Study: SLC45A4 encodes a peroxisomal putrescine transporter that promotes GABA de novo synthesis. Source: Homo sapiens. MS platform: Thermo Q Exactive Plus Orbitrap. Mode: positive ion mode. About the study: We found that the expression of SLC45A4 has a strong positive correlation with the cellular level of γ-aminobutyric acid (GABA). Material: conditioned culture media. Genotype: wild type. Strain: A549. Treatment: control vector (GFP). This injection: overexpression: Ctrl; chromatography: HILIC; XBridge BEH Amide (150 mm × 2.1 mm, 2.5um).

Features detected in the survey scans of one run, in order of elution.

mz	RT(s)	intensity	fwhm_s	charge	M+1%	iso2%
174.149	814	4.4e4	143	-	-	-
200.989	814	4.0e4	10	-	-	-
145.061	814	3.8e4	16	-	-	-
179.128	814	3.8e4	8	-	-	-
111.081	814	3.8e4	12	-	-	-
252.189	815	4.5e4	38	-	-	-
240.131	815	5.1e4	149	-	-	-
167.107	816	4.6e4	151	-	-	-
109.102	816	4.1e4	12	-	-	-
264.253	816	5.3e4	372	-	-	-
337.899	817	4.2e4	5	-	-	-
183.077	818	4.1e4	15	-	-	-
151.087	818	4.2e4	6	-	-	-
209.078	819	3.9e4	16	-	-	-
143.082	819	4.1e4	95	-	-	-
197.128	820	3.9e4	35	-	-	-
175.108	821	4.8e4	89	-	-	-
326.196	821	4.1e4	24	-	-	-
184.097	821	4.0e4	16	-	-	-
327.201	821	3.9e4	5	-	-	-
89.048	821	3.9e4	9	-	-	-
262.165	821	3.9e4	14	-	-	-
370.244	821	4.3e4	20	-	-	-
179.128	821	4.1e4	6	-	-	-
245.099	822	4.1e4	7	-	-	-
182.081	822	4.0e4	12	-	-	-
160.062	822	4.5e4	69	-	-	-
157.050	823	4.4e4	78	-	-	-
256.263	824	4.6e4	60	-	-	-
181.134	824	4.4e4	16	-	-	-
131.056	824	4.3e4	60	-	-	-
392.288	824	4.0e4	4	-	-	-
151.087	824	3.9e4	6	-	-	-
200.237	824	3.9e4	5	-	-	-
564.359	824	3.9e4	8	-	-	-
179.118	824	4.6e4	55	-	-	-
200.989	824	3.8e4	14	-	-	-
344.207	825	4.7e4	69	-	-	-
584.357	825	4.0e4	3	-	-	-
163.983	825	4.3e4	2	-	-	-
158.922	825	4.1e4	37	-	-	-
185.117	826	4.1e4	23	-	-	-
115.095	826	4.1e4	110	-	-	-
112.076	827	5.0e4	77	-	-	-
157.170	827	4.1e4	9	-	-	-
184.118	828	4.2e4	19	-	-	-
503.330	828	3.9e4	3	-	-	-
84.056	829	4.0e4	15	-	-	-
207.159	829	4.7e4	154	-	-	-
584.357	829	4.0e4	5	-	-	-
95.086	829	3.9e4	3	-	-	-
130.123	830	4.1e4	22	-	-	-
150.076	830	4.1e4	24	-	-	-
166.098	830	4.1e4	28	-	-	-
328.145	830	4.1e4	28	-	-	-
179.128	830	3.9e4	3	-	-	-
259.115	830	4.8e4	176	-	-	-
276.196	831	4.3e4	3	-	-	-
211.096	831	3.9e4	11	-	-	-
155.107	831	3.8e4	14	-	-	-
158.067	832	3.8e4	10	-	-	-
371.252	833	4.0e4	4	-	-	-
203.092	833	3.9e4	9	-	-	-
178.986	833	4.5e4	42	-	-	-
169.086	834	4.1e4	33	-	-	-
131.082	834	4.1e4	23	-	-	-
109.102	834	4.1e4	24	-	-	-
158.922	834	3.9e4	11	-	-	-
94.066	835	4.0e4	7	-	-	-
203.934	835	4.0e4	8	-	-	-
296.100	835	5.7e4	163	-	-	-
181.134	835	3.9e4	22	-	-	-
113.054	836	4.1e4	16	-	-	-
167.118	837	4.8e4	150	-	-	-
266.160	837	3.9e4	16	-	-	-
227.175	838	4.3e4	45	-	-	-
183.076	838	4.0e4	21	-	-	-
198.185	838	4.4e4	65	-	-	-
243.064	838	4.0e4	58	-	-	-
122.108	838	3.9e4	7	-	-	-
84.045	839	4.0e4	10	-	-	-
185.117	840	4.3e4	9	-	-	-
222.149	840	3.8e4	10	-	-	-
172.058	840	4.6e4	130	-	-	-
184.118	840	4.4e4	11	-	-	-
392.287	840	4.1e4	13	-	-	-
203.934	841	3.8e4	2	-	-	-
163.983	842	4.3e4	15	-	-	-
151.087	842	4.7e4	6	-	-	-
206.102	843	3.8e4	5	-	-	-
222.149	843	3.8e4	22	-	-	-
302.196	844	4.2e4	21	-	-	-
372.259	845	4.8e4	47	-	-	-
584.356	845	4.0e4	3	-	-	-
371.252	845	3.8e4	4	-	-	-
227.212	845	3.8e4	12	-	-	-
370.244	846	4.3e4	27	-	-	-
184.097	846	4.0e4	2	-	-	-
151.087	848	3.9e4	18	-	-	-
131.082	849	4.2e4	5	-	-	-
503.330	851	4.2e4	18	-	-	-
150.113	851	4.1e4	41	-	-	-
158.067	852	4.0e4	17	-	-	-
131.056	852	4.1e4	10	-	-	-
272.258	853	3.9e4	9	-	-	-
268.175	854	4.5e4	59	-	-	-
157.170	854	4.0e4	35	-	-	-
153.103	855	4.6e4	50	-	-	-
197.128	856	4.0e4	95	-	-	-
225.110	858	3.9e4	10	-	-	-
245.099	858	3.8e4	21	-	-	-
95.086	859	3.9e4	13	-	-	-
150.076	860	4.4e4	16	-	-	-
200.989	860	4.3e4	35	-	-	-
256.263	862	3.8e4	6	-	-	-
197.968	863	5.7e4	124	-	-	-
213.160	863	4.6e4	134	-	-	-
163.983	863	4.1e4	57	-	-	-
392.288	863	4.6e4	29	-	-	-
335.181	865	4.3e4	93	-	-	-
157.083	865	3.9e4	22	-	-	-
154.123	871	4.3e4	128	-	-	-
338.108	873	3.8e4	3	-	-	-
393.298	873	4.8e4	114	-	-	-
207.086	874	3.8e4	18	-	-	-
153.103	879	4.5e4	16	-	-	-
150.076	881	3.9e4	15	-	-	-
240.884	881	3.9e4	13	-	-	-
135.102	881	3.8e4	40	-	-	-
226.165	884	3.9e4	29	-	-	-
157.050	884	4.0e4	39	-	-	-
503.330	888	3.8e4	2	-	-	-
372.259	891	4.0e4	17	-	-	-
227.175	891	3.8e4	25	-	-	-
220.044	891	4.2e4	17	-	-	-
179.118	892	3.9e4	9	-	-	-
143.082	893	4.1e4	33	-	-	-
181.134	894	4.6e4	21	-	-	-
117.066	894	3.9e4	8	-	-	-
105.043	895	4.8e4	44	-	-	-
354.264	897	4.8e4	161	-	-	-
650.396	897	4.1e4	10	-	-	-
252.189	898	4.6e4	81	-	-	-
178.134	899	4.6e4	98	-	-	-
115.123	901	3.9e4	5	-	-	-
150.091	901	3.9e4	2	-	-	-
198.185	901	4.0e4	48	-	-	-
134.118	901	3.8e4	29	-	-	-
220.044	902	4.0e4	22	-	-	-
584.356	902	3.9e4	2	-	-	-
274.274	908	4.4e4	117	-	-	-
503.330	908	4.3e4	25	-	-	-
153.103	909	3.9e4	26	-	-	-
392.288	909	3.8e4	34	-	-	-
222.170	910	4.1e4	14	-	-	-
158.922	912	3.9e4	9	-	-	-
203.934	916	4.7e4	57	-	-	-
197.090	919	6.9e4	342	-	-	-
473.302	919	4.4e4	4	-	-	-
181.134	919	3.9e4	8	-	-	-
189.073	921	1.9e5	351	-	-	-
628.382	921	4.1e4	6	-	-	-
205.033	921	4.7e4	110	-	-	-
157.170	922	3.9e4	42	-	-	-
94.066	922	3.9e4	5	-	-	-
606.369	923	5.6e4	108	-	-	-
168.946	923	4.0e4	28	-	-	-
144.927	923	8.3e4	101	-	-	-
177.038	923	5.3e4	90	-	-	-
540.330	923	4.0e4	8	-	-	-
233.100	924	5.6e4	87	-	-	-
473.301	926	4.3e4	17	-	-	-
184.889	927	6.4e4	128	-	-	-
197.128	928	4.0e4	12	-	-	-
724.469	928	4.3e4	15	-	-	-
281.159	928	3.9e4	6	-	-	-
562.343	929	6.8e4	90	-	-	-
429.275	929	4.8e4	25	-	-	-
128.107	929	4.1e4	84	-	-	-
223.046	929	4.1e4	10	-	-	-
171.102	929	3.8e4	11	-	-	-
474.291	930	8.4e4	55	-	-	-
281.048	930	8.3e4	16	-	-	-
116.090	930	7.9e4	120	-	-	-
141.102	930	5.1e4	314	-	-	-
564.359	930	4.8e4	112	-	-	-
451.288	930	4.7e4	19	-	-	-
724.469	932	4.0e4	4	-	-	-
134.118	932	5.1e4	51	-	-	-
211.095	933	4.0e4	7	-	-	-
104.993	933	1.7e5	302	-	-	-
104.107	933	1.1e5	134	-	-	-
298.150	933	6.8e4	161	-	-	-
504.302	933	5.0e4	19	-	-	-
249.073	933	3.9e4	7	-	-	-
95.086	933	3.8e4	11	-	-	-
446.260	933	5.6e4	28	-	-	-
206.102	933	4.1e4	9	-	-	-
363.212	934	4.3e4	4	-	-	-
358.207	934	1.4e5	54	-	-	-
268.175	934	4.4e4	38	-	-	-
259.115	934	4.2e4	17	-	-	-
163.097	934	4.1e4	6	-	-	-
162.112	934	3.9e4	6	-	-	-
344.192	934	3.8e4	2	-	-	-
254.123	935	1.2e5	578	-	-	-
402.233	935	8.6e4	60	-	-	-
300.165	935	4.1e4	4	-	-	-
370.244	935	4.6e4	84	-	-	-
284.134	935	4.5e4	16	-	-	-
182.139	935	4.4e4	105	-	-	-
247.004	936	1.3e5	23	-	-	-
206.078	936	7.2e4	26	-	-	-
183.113	936	4.5e4	15	-	-	-
365.105	936	4.0e4	7	-	-	-
200.023	936	1.2e5	20	-	-	-
329.007	936	4.9e4	13	-	-	-
257.933	936	4.7e4	19	-	-	-
166.054	936	4.6e4	15	-	-	-
650.396	936	4.0e4	19	-	-	-
166.052	936	1.0e5	22	-	-	-
139.011	936	4.3e4	10	-	-	-
141.091	936	3.8e4	11	-	-	-
184.046	937	1.6e5	17	-	-	-
167.049	937	1.3e5	22	-	-	-
150.179	937	1.0e5	11	-	-	-
222.005	937	7.1e4	30	-	-	-
264.253	937	3.8e4	4	-	-	-
280.954	937	3.8e4	5	-	-	-
328.197	937	2.0e5	169	-	-	-
206.027	937	1.1e5	20	-	-	-
183.062	937	8.1e4	19	-	-	-
175.001	937	8.0e4	20	-	-	-
186.995	937	7.3e4	92	-	-	-
267.144	937	6.7e4	191	-	-	-
143.118	937	6.5e4	161	-	-	-
368.254	937	5.3e4	21	-	-	-
269.016	937	4.6e4	2	-	-	-
129.139	938	1.4e5	13	-	-	-
416.249	938	1.1e5	55	-	-	-
298.186	938	9.9e4	613	-	-	-
203.223	938	7.6e4	10	-	-	-
430.265	938	7.3e4	183	-	-	-
420.279	938	5.5e4	100	-	-	-
371.252	938	5.1e4	21	-	-	-
503.330	938	4.7e4	24	-	-	-
76.076	938	4.7e4	35	-	-	-
180.978	938	4.1e4	10	-	-	-
142.134	938	4.0e4	7	-	-	-
213.160	938	3.9e4	5	-	-	-
372.223	938	1.4e5	157	-	-	-
151.197	938	1.1e5	12	-	-	-
252.171	938	9.4e4	30	-	-	-
124.024	938	5.9e4	20	-	-	-
225.072	938	1.4e5	19	-	-	-
244.166	938	6.4e4	60	-	-	-
233.099	938	5.2e4	14	-	-	-
243.983	938	4.6e4	14	-	-	-
407.262	938	4.4e4	18	-	-	-
140.002	939	1.2e5	27	-	-	-
241.050	939	8.0e4	20	-	-	-
262.982	939	5.4e4	23	-	-	-
344.145	939	5.4e4	3	-	-	-
200.989	939	4.9e4	63	-	-	-
261.131	939	4.4e4	23	-	-	-
111.017	939	4.1e4	15	-	-	-
128.107	939	4.1e4	2	-	-	-
152.071	939	1.1e5	189	-	-	-
460.276	939	7.3e4	98	-	-	-
281.159	939	3.9e4	12	-	-	-
219.110	939	7.3e4	95	-	-	-
127.123	939	4.2e4	9	-	-	-
131.082	940	5.5e4	103	-	-	-
98.072	940	3.8e4	3	-	-	-
90.092	940	1.4e5	377	-	-	-
685.282	940	1.0e5	12	-	-	-
253.128	940	1.4e5	69	-	-	-
145.097	940	6.7e4	345	-	-	-
240.108	940	5.7e4	26	-	-	-
173.129	940	4.9e4	106	-	-	-
206.102	940	4.5e4	3	-	-	-
165.076	941	1.2e5	145	-	-	-
157.170	941	4.3e4	21	-	-	-
211.095	941	4.2e4	6	-	-	-
134.056	941	4.0e4	8	-	-	-
289.126	941	4.0e4	4	-	-	-
175.119	941	8.6e4	70	-	-	-
342.212	941	7.1e4	189	-	-	-
162.112	941	4.8e4	17	-	-	-
158.118	942	5.3e4	787	-	-	-
126.066	942	5.3e4	90	-	-	-
342.176	942	5.3e4	22	-	-	-
241.105	942	5.2e4	26	-	-	-
150.113	942	4.7e4	61	-	-	-
451.288	942	4.3e4	9	-	-	-
227.212	942	4.0e4	5	-	-	-
327.201	942	4.0e4	8	-	-	-
121.040	942	8.0e4	111	-	-	-
170.137	942	3.9e4	5	-	-	-
203.053	942	5.5e4	17	-	-	-
112.040	942	5.3e4	94	-	-	-
168.066	942	4.8e4	34	-	-	-
173.081	943	4.5e4	2	-	-	-
171.113	943	4.2e4	11	-	-	-
138.055	943	8.8e4	434	-	-	-
123.085	943	8.2e4	167	-	-	-
160.097	943	6.2e4	152	-	-	-
503.330	943	4.1e4	6	-	-	-
89.048	943	4.0e4	6	-	-	-
205.107	944	5.0e4	104	-	-	-
344.146	944	4.9e4	8	-	-	-
235.118	944	1.7e5	146	-	-	-
234.170	944	1.2e5	50	-	-	-
103.039	944	6.7e4	151	-	-	-
117.030	944	5.7e4	51	-	-	-
96.056	944	5.4e4	212	-	-	-
255.120	944	4.8e4	16	-	-	-
245.100	944	4.7e4	23	-	-	-
448.276	944	4.1e4	4	-	-	-
139.075	944	4.0e4	6	-	-	-
202.107	945	4.6e4	86	-	-	-
126.055	945	4.5e4	10	-	-	-
113.054	945	4.3e4	8	-	-	-
113.035	945	8.2e4	112	-	-	-
100.051	945	5.0e4	66	-	-	-
253.044	945	4.4e4	2	-	-	-
212.128	945	4.2e4	7	-	-	-
163.097	945	4.2e4	9	-	-	-
162.076	946	1.9e5	93	-	-	-
98.061	946	6.4e4	180	-	-	-
187.144	946	4.4e4	26	-	-	-
174.113	946	1.2e5	171	-	-	-
141.113	946	9.6e4	374	-	-	-
110.072	946	6.2e4	95	-	-	-
188.092	946	5.9e4	183	-	-	-
144.066	946	5.0e4	76	-	-	-
146.092	946	4.9e4	30	-	-	-
190.107	946	4.8e4	38	-	-	-
191.103	946	4.4e4	15	-	-	-
407.262	946	4.2e4	2	-	-	-
198.062	946	3.8e4	5	-	-	-
262.907	946	1.0e5	52	-	-	-
354.264	946	4.8e4	60	-	-	-
606.370	946	4.4e4	4	-	-	-
161.081	947	1.1e5	431	-	-	-
143.056	947	1.0e5	243	-	-	-
222.062	947	1.1e5	17	-	-	-
161.092	947	5.3e4	11	-	-	-
189.123	947	5.0e4	15	-	-	-
302.269	947	3.8e4	4	-	-	-
146.081	947	1.2e5	140	-	-	-
141.041	948	1.3e5	30	-	-	-
132.066	948	6.6e4	139	-	-	-
173.092	948	4.2e4	8	-	-	-
99.045	948	8.1e4	166	-	-	-
182.081	948	5.6e4	81	-	-	-
98.072	948	3.9e4	7	-	-	-
158.056	949	5.3e4	64	-	-	-
141.091	949	4.4e4	6	-	-	-
86.061	949	1.7e5	155	-	-	-
164.092	949	8.7e4	149	-	-	-
158.067	949	4.6e4	16	-	-	-
281.159	949	4.4e4	4	-	-	-
123.117	949	4.2e4	14	-	-	-
216.159	949	4.2e4	8	-	-	-
96.045	949	1.2e5	728	-	-	-
109.102	949	5.7e4	93	-	-	-
213.160	949	4.5e4	29	-	-	-
167.118	949	4.3e4	4	-	-	-
90.055	950	2.0e5	120	-	-	-
119.082	950	5.5e4	40	-	-	-
206.129	950	3.8e4	5	-	-	-
120.066	950	1.3e5	72	-	-	-
176.103	950	8.6e4	22	-	-	-
145.061	950	7.4e4	88	-	-	-
227.089	950	5.2e4	22	-	-	-
133.061	950	4.9e4	18	-	-	-
211.133	950	4.4e4	8	-	-	-
228.150	950	3.8e4	4	-	-	-
365.105	951	4.9e4	15	-	-	-
170.137	951	4.0e4	2	-	-	-
148.060	952	6.5e4	72	-	-	-
194.147	952	4.3e4	2	-	-	-
171.113	952	3.9e4	14	-	-	-
481.317	952	7.2e4	170	-	-	-
240.925	952	6.0e4	80	-	-	-
214.107	952	4.1e4	3	-	-	-
227.212	952	4.4e4	7	-	-	-
305.159	953	1.3e5	144	-	-	-
228.123	953	8.4e4	97	-	-	-
266.160	953	5.5e4	161	-	-	-
250.057	953	5.1e4	39	-	-	-
429.275	953	4.5e4	14	-	-	-
268.175	953	4.4e4	25	-	-	-
198.062	953	4.0e4	4	-	-	-
389.257	953	6.7e4	196	-	-	-
218.139	953	5.2e4	85	-	-	-
240.990	953	5.2e4	50	-	-	-
216.123	953	4.7e4	18	-	-	-
236.149	953	4.0e4	2	-	-	-
